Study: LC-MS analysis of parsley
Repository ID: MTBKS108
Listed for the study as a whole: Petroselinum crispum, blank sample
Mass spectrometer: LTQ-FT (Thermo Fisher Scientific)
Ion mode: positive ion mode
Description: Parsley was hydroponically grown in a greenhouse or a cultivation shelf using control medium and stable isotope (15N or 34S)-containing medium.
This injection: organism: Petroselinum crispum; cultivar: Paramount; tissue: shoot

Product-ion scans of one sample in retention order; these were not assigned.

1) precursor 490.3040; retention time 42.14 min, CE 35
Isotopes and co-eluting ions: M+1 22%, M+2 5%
**++++ [over 50%]** 409.0264
**++ [5 to 20%]** 191.0528, 147.0103, 367.0721, 278.8660
**+ [up to 5%]** 235.1072

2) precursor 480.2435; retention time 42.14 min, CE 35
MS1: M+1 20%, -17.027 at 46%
**++++ [over 50%]** 462.3316, 422.3009
**+++ [20 to 50%]** 420.2692, 318.1699, 305.0159, 470.9455, 306.0508, 439.1900
**++ [5 to 20%]** 357.8728, 410.3902, 463.4024, 436.3281, 341.2602, 403.2107, 333.2455, 239.1505, 322.7983, 290.2510, 449.4380, 435.4594, 421.3002, 254.8360, 214.8095, 444.0269, 335.0690, 306.7618, 452.3704, 366.3828

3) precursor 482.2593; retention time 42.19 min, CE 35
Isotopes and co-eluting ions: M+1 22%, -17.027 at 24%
**++++ [over 50%]** 465.2804, 464.1581
**++ [5 to 20%]** 349.3231, 446.1891, 399.9244, 332.2030
**+ [up to 5%]** 468.0421, 175.8418, 420.4744, 284.7974

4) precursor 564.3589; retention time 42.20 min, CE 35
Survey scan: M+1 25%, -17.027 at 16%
**++++ [over 50%]** 547.2673

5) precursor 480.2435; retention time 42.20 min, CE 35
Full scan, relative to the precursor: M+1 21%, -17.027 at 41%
**++++ [over 50%]** 462.1272
**+++ [20 to 50%]** 305.1363
**++ [5 to 20%]** 306.2606, 318.2846, 444.1167, 351.1520, 420.4993, 197.1837, 463.1729, 445.0887, 387.3697, 398.6743, 433.6831, 470.5499, 377.2572, 418.3095, 435.6940, 341.2292, 372.1558, 448.2839, 422.3120, 225.2117
**+ [up to 5%]** 466.2023, 376.1551, 316.7379, 388.3856, 310.0753, 191.2050

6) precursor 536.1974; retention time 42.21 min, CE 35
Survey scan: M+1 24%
**++++ [over 50%]** 518.2426, 519.2452
**+++ [20 to 50%]** 346.9968
**++ [5 to 20%]** 501.2140, 500.1976, 517.6284

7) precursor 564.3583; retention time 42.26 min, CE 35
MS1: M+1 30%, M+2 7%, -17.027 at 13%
**++++ [over 50%]** 547.1724

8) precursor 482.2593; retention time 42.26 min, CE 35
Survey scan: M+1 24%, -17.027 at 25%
**++++ [over 50%]** 464.1810, 465.1931
**+++ [20 to 50%]** 351.2128
**++ [5 to 20%]** 349.1496, 446.1357, 447.0116, 320.2591, 234.0815, 258.9995, 438.3879, 454.1774, 416.3543, 317.1882, 417.8198, 271.1702, 396.2925, 302.8018
**+ [up to 5%]** 267.1281, 473.7522, 451.1917, 462.0345, 177.8965, 468.3384, 422.3759, 403.9130, 392.7081, 440.4729, 295.0971

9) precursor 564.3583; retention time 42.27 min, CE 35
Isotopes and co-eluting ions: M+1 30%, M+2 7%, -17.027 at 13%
**++++ [over 50%]** 547.2313
**++ [5 to 20%]** 548.1929

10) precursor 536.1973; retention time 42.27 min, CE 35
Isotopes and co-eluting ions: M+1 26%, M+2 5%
**++++ [over 50%]** 519.2894, 518.2010, 347.0109
**++ [5 to 20%]** 501.1981, 233.0960, 500.3604, 329.0009
**+ [up to 5%]** 365.0667, 287.8381, 310.9169, 338.9402, 421.1070

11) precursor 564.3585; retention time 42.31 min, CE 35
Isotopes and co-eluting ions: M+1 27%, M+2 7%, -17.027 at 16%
**++++ [over 50%]** 547.2307

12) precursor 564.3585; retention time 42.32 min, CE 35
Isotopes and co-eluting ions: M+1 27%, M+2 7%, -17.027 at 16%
**++++ [over 50%]** 547.2244
**++ [5 to 20%]** 548.2587
